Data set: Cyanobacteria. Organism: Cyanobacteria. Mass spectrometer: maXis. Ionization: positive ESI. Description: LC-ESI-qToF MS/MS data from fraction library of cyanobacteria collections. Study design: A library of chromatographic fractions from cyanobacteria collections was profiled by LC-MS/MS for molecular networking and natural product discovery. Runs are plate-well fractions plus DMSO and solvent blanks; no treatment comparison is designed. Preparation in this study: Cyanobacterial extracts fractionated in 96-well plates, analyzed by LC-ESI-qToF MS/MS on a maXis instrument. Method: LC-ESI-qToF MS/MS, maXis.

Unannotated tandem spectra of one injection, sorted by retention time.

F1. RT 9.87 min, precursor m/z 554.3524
144.927 (68), 158.966 (73), 221.085 (78), 226.950 (68), 265.936 (61), 320.190 (64), 351.134 (66), 355.815 (66), 420.945 (100), 471.266 (59), 517.472 (86), 542.391 (66), 552.637 (64), 552.810 (66)

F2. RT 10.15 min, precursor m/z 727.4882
122.947 (13), 148.147 (10), 174.940 (11), 226.951 (30), 228.967 (11), 242.937 (10), 252.873 (14), 308.884 (13), 320.870 (13), 347.169 (12), 368.870 (11), 371.162 (18), 396.256 (11), 412.332 (11), 419.769 (14), 430.912 (18), 456.851 (28), 472.831 (14), 473.450 (11), 486.496 (10), 494.554 (10), 502.335 (11), 545.171 (11), 556.865 (10), 592.822 (11), 592.838 (11), 658.220 (12), 670.434 (11), 676.902 (11), 682.501 (10), 685.434 (26), 686.431 (34), 687.426 (13), 692.898 (12), 724.495 (15), 725.492 (100)

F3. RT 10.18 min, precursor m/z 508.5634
107.090 (41), 256.261 (64), 256.293 (35), 257.302 (42), 270.311 (41), 284.326 (61), 300.135 (33), 306.896 (88), 319.087 (32), 321.859 (36), 334.132 (40), 351.805 (32), 363.803 (32), 374.900 (39), 391.461 (40), 414.773 (35), 418.144 (32), 437.874 (39), 442.866 (38), 465.335 (36), 471.788 (33), 472.258 (34), 484.593 (31), 487.274 (46), 493.527 (30), 506.170 (33), 506.403 (31), 506.564 (100)

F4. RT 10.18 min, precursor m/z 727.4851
158.965 (18), 216.923 (15), 226.953 (21), 227.968 (17), 252.868 (19), 273.174 (15), 316.982 (15), 318.234 (15), 320.859 (15), 322.863 (18), 330.841 (15), 338.919 (16), 340.302 (15), 362.937 (15), 371.152 (13), 373.941 (16), 388.859 (16), 456.835 (11), 457.864 (10), 492.883 (14), 494.554 (16), 524.837 (14), 525.855 (15), 627.475 (15), 643.768 (15), 661.789 (16), 685.435 (72), 686.436 (30), 724.485 (19), 725.492 (100)

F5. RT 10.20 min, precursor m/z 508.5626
171.094 (36), 174.940 (48), 197.234 (42), 216.896 (41), 226.952 (100), 228.955 (40), 238.862 (34), 256.260 (43), 256.302 (90), 259.112 (41), 284.334 (29), 301.162 (30), 306.895 (64), 307.221 (40), 308.919 (48), 329.903 (34), 371.160 (31), 384.873 (57), 387.952 (39), 395.816 (39), 398.236 (37), 404.300 (44), 408.275 (42), 413.354 (45), 433.939 (32), 439.160 (59), 441.141 (32), 443.942 (39), 460.119 (37), 471.101 (32), 490.918 (37), 493.771 (41), 501.345 (34), 506.304 (36), 506.574 (60)

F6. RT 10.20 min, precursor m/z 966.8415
158.961 (4), 174.940 (3), 226.950 (7), 312.323 (3), 314.337 (4), 369.168 (4), 413.249 (4), 413.263 (3), 422.779 (4), 429.250 (3), 430.913 (5), 488.772 (4), 492.543 (7), 493.152 (3), 493.536 (4), 494.564 (100), 495.121 (3), 495.298 (33), 495.369 (4), 495.507 (3), 495.569 (52), 496.297 (9), 496.344 (7), 496.569 (14), 497.289 (5), 497.573 (3), 498.492 (3), 498.525 (7), 638.234 (4), 655.139 (3), 692.814 (3), 836.692 (3), 869.777 (3), 879.206 (4), 892.719 (3), 936.775 (3)

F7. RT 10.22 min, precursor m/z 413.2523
107.082 (18), 159.117 (25), 175.140 (18), 211.788 (24), 253.137 (19), 273.253 (18), 278.140 (20), 301.142 (39), 302.143 (31), 334.310 (21), 343.223 (21), 371.159 (19), 395.361 (26), 398.033 (26), 410.471 (100), 411.309 (28), 411.473 (96)

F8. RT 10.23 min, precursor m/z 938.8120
158.967 (12), 226.953 (17), 258.827 (9), 293.135 (6), 320.863 (6), 362.924 (8), 422.276 (6), 430.907 (7), 447.965 (7), 466.534 (100), 467.539 (53), 468.540 (5), 471.516 (6), 495.583 (5), 496.290 (7), 523.618 (6), 556.794 (7), 566.892 (8), 583.818 (7), 597.031 (9), 634.881 (4), 641.416 (7), 653.744 (6), 666.806 (7), 687.336 (9), 702.854 (9), 714.817 (4), 719.896 (6), 838.848 (5), 867.243 (7), 871.903 (6), 880.859 (7), 898.270 (7), 938.817 (11)

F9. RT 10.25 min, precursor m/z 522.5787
166.047 (13), 184.885 (16), 226.948 (12), 245.082 (12), 250.890 (12), 252.872 (12), 269.319 (13), 270.313 (29), 306.904 (12), 320.868 (24), 352.840 (16), 381.336 (19), 383.293 (12), 386.849 (11), 388.851 (20), 395.266 (13), 409.830 (12), 410.725 (14), 413.269 (12), 434.885 (13), 451.380 (36), 452.380 (28), 453.388 (13), 456.836 (18), 484.242 (13), 487.080 (14), 494.085 (15), 506.989 (12), 507.520 (10), 515.866 (12), 519.324 (18), 519.377 (13), 520.583 (100), 520.829 (15)

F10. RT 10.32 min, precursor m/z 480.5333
228.269 (46), 240.915 (49), 242.284 (99), 256.302 (100), 269.309 (58), 368.785 (55), 413.256 (50), 426.396 (49), 476.459 (50), 478.082 (40)

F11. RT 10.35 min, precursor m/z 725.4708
133.031 (42), 158.960 (45), 162.937 (47), 177.111 (47), 226.952 (82), 249.106 (61), 252.881 (55), 255.161 (52), 320.859 (58), 321.870 (48), 354.814 (52), 362.925 (69), 446.896 (45), 469.267 (46), 487.305 (45), 495.312 (63), 524.808 (49), 524.841 (66), 525.595 (42), 558.887 (46), 625.472 (45), 627.295 (42), 639.387 (42), 650.492 (49), 660.653 (48), 670.523 (55), 685.010 (43), 685.432 (51), 686.438 (53), 687.450 (45), 687.544 (47), 707.463 (81), 707.498 (46), 709.808 (47), 712.504 (52), 723.471 (100)

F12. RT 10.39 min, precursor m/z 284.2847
126.132 (90), 167.142 (73), 216.920 (100), 219.986 (61), 222.906 (74), 261.904 (58), 266.292 (53), 267.285 (60)

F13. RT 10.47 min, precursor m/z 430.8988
110.101 (9), 137.064 (9), 153.045 (8), 158.964 (17), 226.951 (100), 227.953 (10), 334.147 (8), 360.913 (15), 380.734 (8), 428.422 (11), 429.246 (11), 429.298 (7)

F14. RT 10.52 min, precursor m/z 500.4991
153.052 (8), 158.965 (22), 184.890 (9), 185.073 (7), 200.952 (7), 209.820 (6), 223.209 (8), 226.249 (6), 226.952 (100), 227.025 (7), 227.961 (5), 242.283 (7), 252.880 (7), 254.281 (6), 294.315 (7), 294.943 (7), 295.313 (7), 312.334 (8), 313.325 (6), 318.856 (6), 319.325 (7), 320.852 (7), 321.766 (6), 340.349 (5), 362.926 (15), 368.384 (7), 388.848 (12), 428.871 (7), 430.912 (12), 455.359 (8), 494.576 (7), 497.302 (7), 498.328 (8), 498.522 (10)

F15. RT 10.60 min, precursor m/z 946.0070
158.963 (12), 159.082 (7), 200.962 (10), 226.948 (12), 302.209 (7), 306.898 (7), 336.853 (9), 336.928 (6), 362.928 (6), 379.908 (7), 388.985 (7), 401.800 (7), 413.283 (6), 431.460 (7), 446.893 (6), 456.858 (13), 458.138 (7), 471.842 (10), 485.866 (6), 493.352 (6), 494.564 (100), 495.198 (6), 495.566 (27), 508.143 (7), 522.591 (7), 557.895 (6), 578.854 (11), 644.874 (8), 648.852 (7), 717.866 (6), 738.868 (7), 813.768 (7), 883.677 (8), 914.729 (8), 940.757 (9), 943.424 (8)

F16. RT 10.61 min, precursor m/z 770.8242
107.967 (9), 158.965 (28), 226.951 (100), 228.956 (9), 235.134 (12), 237.152 (10), 279.157 (7), 321.192 (9), 345.243 (10), 350.299 (9), 362.924 (35), 363.921 (9), 364.920 (10), 367.034 (8), 382.277 (9), 430.916 (59), 438.499 (8), 475.244 (10), 489.380 (8), 498.899 (56), 499.909 (12), 507.402 (8), 566.109 (10), 566.881 (44), 567.884 (14), 604.784 (8), 634.870 (29), 637.114 (8), 642.813 (9), 694.807 (8), 702.880 (14), 707.429 (8), 756.954 (9), 766.413 (7), 766.483 (7), 767.008 (10)

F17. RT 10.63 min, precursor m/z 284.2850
109.099 (78), 123.117 (83), 125.128 (91), 136.089 (91), 150.932 (83), 215.880 (87), 218.123 (76), 226.090 (80), 243.879 (93), 261.898 (76), 266.250 (100), 268.296 (96), 271.059 (76)

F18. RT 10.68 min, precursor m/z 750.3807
158.965 (15), 217.166 (8), 226.952 (24), 287.233 (9), 331.130 (7), 339.014 (10), 343.227 (8), 370.182 (8), 394.187 (8), 405.974 (7), 431.897 (7), 456.846 (7), 494.568 (8), 508.590 (8), 550.758 (7), 578.900 (8), 592.798 (7), 631.427 (6), 693.362 (19), 694.347 (5), 695.331 (8), 701.897 (7), 709.376 (100), 709.472 (8), 710.384 (77), 711.375 (76), 711.504 (8), 712.382 (31), 746.845 (8), 747.466 (7), 747.695 (7), 747.845 (6), 748.714 (7)

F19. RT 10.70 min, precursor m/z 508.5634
157.102 (38), 158.964 (100), 175.950 (32), 225.229 (39), 226.949 (79), 242.286 (38), 256.299 (67), 257.270 (34), 257.303 (35), 266.875 (45), 270.320 (68), 282.797 (34), 307.808 (33), 329.145 (34), 329.235 (58), 368.381 (39), 371.175 (32), 376.919 (35), 416.798 (37), 419.101 (41), 424.677 (34), 439.145 (40), 441.302 (71), 442.308 (60), 444.879 (33), 453.797 (35), 457.051 (35), 469.793 (39), 472.905 (34), 473.476 (34), 487.798 (37), 488.839 (34), 506.425 (37), 506.510 (38), 506.557 (57)

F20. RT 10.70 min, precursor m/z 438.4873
178.980 (100), 211.989 (86), 226.948 (78), 242.278 (78), 246.887 (98), 263.123 (74), 281.290 (80), 321.877 (84), 322.867 (71), 324.331 (82), 327.890 (73), 340.361 (76), 346.795 (69), 369.207 (84), 389.165 (80), 435.180 (73)

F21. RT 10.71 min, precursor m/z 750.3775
93.962 (6), 158.960 (12), 206.896 (6), 226.947 (23), 227.956 (12), 240.900 (6), 252.871 (6), 320.866 (6), 363.940 (7), 389.848 (6), 392.801 (10), 397.224 (6), 427.265 (8), 430.910 (7), 456.843 (6), 465.223 (6), 466.542 (6), 494.568 (6), 495.560 (6), 638.859 (6), 693.342 (4), 694.340 (13), 695.437 (6), 702.884 (9), 709.381 (100), 709.506 (7), 710.383 (49), 711.377 (62), 712.382 (9), 713.392 (8), 714.386 (6), 746.754 (6), 746.849 (11), 747.718 (4), 747.842 (5), 748.869 (5)

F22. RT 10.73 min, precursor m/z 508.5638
226.950 (100), 227.958 (15), 240.904 (15), 242.940 (12), 252.883 (12), 256.260 (22), 256.299 (22), 256.845 (16), 258.299 (14), 271.311 (12), 271.711 (12), 284.288 (14), 284.331 (12), 303.908 (14), 306.897 (38), 321.255 (13), 332.961 (12), 372.817 (14), 374.891 (13), 375.697 (13), 390.040 (19), 440.000 (13), 441.290 (22), 442.297 (15), 443.757 (17), 450.850 (13), 463.815 (13), 467.422 (15), 472.267 (12), 488.226 (14), 493.544 (13), 503.083 (16), 504.941 (14), 505.314 (14), 505.425 (15), 506.561 (23)

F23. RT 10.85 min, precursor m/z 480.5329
140.952 (26), 218.273 (26), 228.262 (26), 229.222 (32), 235.133 (26), 240.261 (26), 241.271 (29), 242.286 (27), 256.293 (44), 324.904 (26), 366.423 (31), 413.261 (27), 441.294 (100), 442.303 (36), 443.294 (18), 455.698 (30), 464.505 (22), 477.311 (26)

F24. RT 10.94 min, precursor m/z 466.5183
207.896 (52), 214.252 (54), 215.141 (37), 226.947 (34), 228.963 (42), 242.284 (63), 258.273 (43), 332.832 (29), 343.149 (43), 401.012 (39), 424.434 (40), 427.297 (39), 430.950 (42), 464.320 (42), 464.519 (100)

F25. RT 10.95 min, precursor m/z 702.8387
87.066 (10), 148.953 (8), 149.026 (8), 155.090 (8), 158.962 (38), 184.888 (8), 226.951 (76), 227.953 (8), 230.937 (8), 242.927 (7), 268.972 (7), 283.282 (8), 362.873 (8), 362.928 (37), 363.930 (5), 421.123 (9), 430.910 (100), 431.912 (15), 432.912 (9), 437.103 (8), 441.308 (8), 482.757 (8), 494.571 (9), 498.839 (9), 498.901 (16), 499.919 (9), 530.849 (8), 562.769 (7), 566.892 (22), 634.874 (21), 677.672 (7), 696.191 (9), 700.430 (7), 702.839 (8)

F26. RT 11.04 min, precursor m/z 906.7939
226.950 (100), 227.954 (14), 228.959 (8), 292.952 (9), 294.944 (11), 331.189 (9), 362.927 (16), 390.203 (8), 414.781 (8), 430.919 (20), 431.853 (9), 442.402 (9), 494.568 (14), 498.903 (33), 501.217 (9), 521.056 (8), 564.288 (8), 566.806 (9), 566.853 (9), 566.899 (25), 572.826 (9), 634.877 (30), 635.857 (9), 702.870 (32), 704.865 (12), 705.436 (9), 728.785 (8), 755.730 (9), 770.849 (41), 772.825 (8), 838.845 (12), 839.570 (9), 841.855 (8), 843.883 (8), 903.551 (14), 904.613 (9)

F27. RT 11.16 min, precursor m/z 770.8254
158.964 (25), 195.002 (7), 200.950 (7), 226.951 (85), 227.951 (11), 239.038 (9), 294.939 (13), 320.867 (9), 334.147 (7), 362.924 (39), 430.302 (8), 430.912 (57), 431.919 (21), 432.918 (8), 434.876 (8), 456.970 (8), 477.347 (8), 488.865 (8), 496.903 (8), 498.901 (100), 499.906 (14), 508.581 (8), 524.581 (7), 556.414 (8), 566.889 (56), 582.396 (8), 634.883 (25), 634.955 (8), 635.876 (7), 636.892 (13), 650.735 (8), 698.905 (9), 702.868 (26), 758.044 (9), 767.763 (12), 768.478 (9)

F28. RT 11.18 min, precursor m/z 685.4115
158.965 (34), 226.948 (100), 231.125 (34), 276.933 (30), 330.232 (29), 362.930 (22), 368.369 (33), 373.232 (34), 378.903 (23), 421.136 (26), 429.093 (29), 430.913 (39), 431.686 (25), 449.178 (31), 454.373 (26), 472.860 (27), 481.556 (28), 494.593 (29), 502.883 (37), 515.899 (24), 517.788 (31), 533.329 (35), 567.885 (27), 618.732 (26), 619.412 (30), 619.511 (39), 619.556 (29), 619.982 (39), 681.196 (26), 683.374 (27), 683.455 (39), 683.515 (24)

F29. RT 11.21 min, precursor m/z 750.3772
107.967 (8), 116.057 (9), 158.966 (11), 191.138 (6), 226.950 (18), 237.149 (6), 298.916 (6), 320.863 (6), 347.792 (6), 362.925 (6), 369.811 (6), 387.203 (6), 388.847 (9), 430.918 (6), 453.174 (7), 455.189 (8), 456.838 (7), 488.825 (7), 494.567 (9), 495.568 (7), 620.866 (7), 631.429 (6), 687.611 (6), 689.173 (6), 693.357 (10), 707.487 (6), 709.381 (100), 710.386 (49), 711.296 (6), 711.381 (38), 712.380 (23), 713.390 (8), 746.857 (10), 747.730 (8), 747.846 (11), 748.767 (6)

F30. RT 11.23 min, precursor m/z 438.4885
137.055 (54), 155.049 (54), 178.986 (49), 185.897 (52), 186.231 (62), 199.185 (59), 214.254 (100), 218.930 (62), 221.088 (62), 226.949 (39), 242.278 (58), 284.297 (69), 290.023 (51), 353.847 (52), 371.182 (75), 380.350 (66), 418.303 (73), 431.034 (58), 434.720 (49)

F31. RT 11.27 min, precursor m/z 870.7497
158.962 (7), 165.087 (9), 226.950 (100), 265.255 (8), 265.969 (8), 294.936 (7), 320.878 (10), 326.040 (9), 362.931 (23), 425.153 (10), 430.911 (27), 436.776 (8), 443.838 (9), 452.522 (9), 468.793 (8), 494.560 (13), 498.900 (28), 498.961 (6), 503.894 (11), 556.804 (6), 566.891 (13), 591.268 (11), 593.284 (23), 597.786 (9), 599.529 (9), 634.882 (10), 668.864 (8), 702.852 (9), 704.907 (12), 795.429 (8), 847.054 (8), 867.576 (11), 868.555 (10)

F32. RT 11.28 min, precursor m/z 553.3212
158.964 (6), 182.954 (4), 197.070 (4), 216.918 (3), 226.938 (4), 256.258 (4), 270.306 (4), 282.309 (4), 284.910 (4), 286.916 (4), 309.283 (4), 313.314 (4), 336.943 (5), 352.892 (3), 362.921 (3), 385.161 (4), 385.229 (4), 420.890 (3), 441.210 (16), 442.217 (7), 466.254 (5), 467.277 (4), 483.975 (4), 484.378 (4), 497.277 (100), 498.279 (35), 499.285 (10), 515.294 (4), 520.614 (4), 538.305 (4), 550.495 (3), 550.584 (4), 550.627 (5), 551.341 (3), 551.596 (4), 551.637 (7)

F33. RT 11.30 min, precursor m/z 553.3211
110.098 (4), 140.955 (3), 146.115 (3), 216.923 (3), 226.952 (6), 240.277 (4), 282.303 (4), 309.322 (3), 323.239 (4), 385.151 (4), 403.173 (3), 414.332 (3), 417.485 (3), 417.969 (3), 430.910 (6), 441.220 (8), 442.216 (3), 443.218 (3), 452.531 (4), 490.805 (3), 492.559 (4), 493.290 (3), 497.281 (100), 497.372 (2), 498.134 (3), 498.285 (43), 499.289 (6), 509.315 (3), 518.338 (3), 521.573 (3), 534.563 (4), 550.597 (4), 551.362 (3), 551.450 (3), 551.589 (3), 551.628 (13)

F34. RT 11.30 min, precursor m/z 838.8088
90.973 (6), 158.964 (8), 160.963 (6), 191.910 (5), 224.976 (5), 226.952 (100), 227.960 (7), 230.929 (6), 258.185 (6), 281.197 (6), 295.937 (5), 326.878 (6), 362.924 (13), 365.069 (7), 369.200 (5), 417.388 (7), 430.914 (23), 435.895 (5), 453.527 (5), 457.848 (6), 498.901 (13), 511.806 (6), 515.315 (5), 566.889 (17), 567.873 (5), 570.679 (5), 585.461 (5), 634.878 (12), 635.890 (5), 636.904 (7), 650.417 (7), 692.816 (5), 702.861 (22), 770.831 (7), 792.861 (5), 838.800 (5)

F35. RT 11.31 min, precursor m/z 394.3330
121.081 (49), 125.055 (49), 134.097 (100), 158.965 (79), 190.092 (49), 202.010 (64), 209.124 (55), 226.953 (84), 235.128 (51), 284.293 (44), 322.254 (78), 357.157 (49), 378.334 (50)

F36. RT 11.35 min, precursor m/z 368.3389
75.974 (3), 96.064 (3), 130.160 (3), 135.051 (3), 145.900 (5), 147.112 (4), 172.920 (3), 184.888 (3), 253.141 (3), 256.917 (3), 268.302 (3), 282.103 (4), 282.313 (100), 283.316 (22), 283.355 (3), 284.931 (3), 296.335 (3), 298.300 (6), 301.170 (3), 301.220 (9), 308.328 (18), 309.330 (9), 310.335 (3), 312.323 (3), 312.348 (5), 325.337 (3), 326.339 (58), 327.343 (24), 329.236 (4), 351.344 (5), 366.133 (5), 366.318 (3)

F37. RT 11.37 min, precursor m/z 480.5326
111.081 (39), 165.084 (38), 226.962 (62), 228.271 (45), 230.931 (44), 242.277 (44), 243.936 (43), 251.091 (45), 264.878 (39), 270.319 (47), 280.135 (59), 280.292 (57), 294.947 (48), 296.326 (37), 321.158 (38), 346.097 (37), 362.698 (40), 364.224 (43), 369.224 (38), 411.744 (37), 441.298 (100), 442.293 (67), 448.857 (38), 457.756 (39), 477.397 (49), 478.024 (43)

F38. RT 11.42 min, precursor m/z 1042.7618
158.960 (15), 226.951 (100), 242.928 (9), 270.977 (9), 294.938 (16), 295.947 (9), 345.972 (9), 362.924 (36), 363.922 (8), 380.267 (9), 382.277 (8), 421.148 (8), 430.916 (27), 474.858 (8), 494.558 (14), 496.481 (9), 498.899 (12), 522.597 (12), 566.887 (14), 634.869 (14), 702.862 (20), 731.171 (9), 759.797 (8), 770.846 (34), 838.858 (22), 839.852 (8), 887.819 (9), 888.270 (9), 894.373 (8), 906.821 (28), 908.821 (9), 936.671 (8), 974.808 (24), 978.364 (8), 997.941 (8), 1000.772 (8)

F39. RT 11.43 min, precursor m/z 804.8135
100.110 (8), 123.097 (7), 146.114 (21), 158.960 (8), 226.950 (100), 227.950 (7), 268.875 (9), 294.939 (20), 336.928 (9), 362.927 (19), 395.860 (7), 409.144 (9), 430.919 (19), 432.923 (8), 462.843 (8), 464.849 (8), 480.535 (8), 498.905 (32), 502.865 (7), 523.592 (7), 566.888 (12), 570.354 (9), 600.966 (8), 624.791 (6), 625.790 (8), 634.875 (6), 636.868 (8), 640.820 (10), 666.810 (8), 724.303 (10), 733.567 (8), 736.525 (7), 770.856 (12), 783.772 (8), 800.566 (7), 802.576 (8)

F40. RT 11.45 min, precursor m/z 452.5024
110.064 (52), 188.982 (51), 191.064 (56), 200.206 (67), 214.264 (49), 226.946 (94), 242.285 (67), 254.301 (73), 256.256 (49), 291.156 (49), 316.200 (70), 331.239 (63), 381.296 (37), 382.303 (100), 412.999 (56), 434.313 (56), 436.489 (77), 450.230 (68), 450.503 (51)
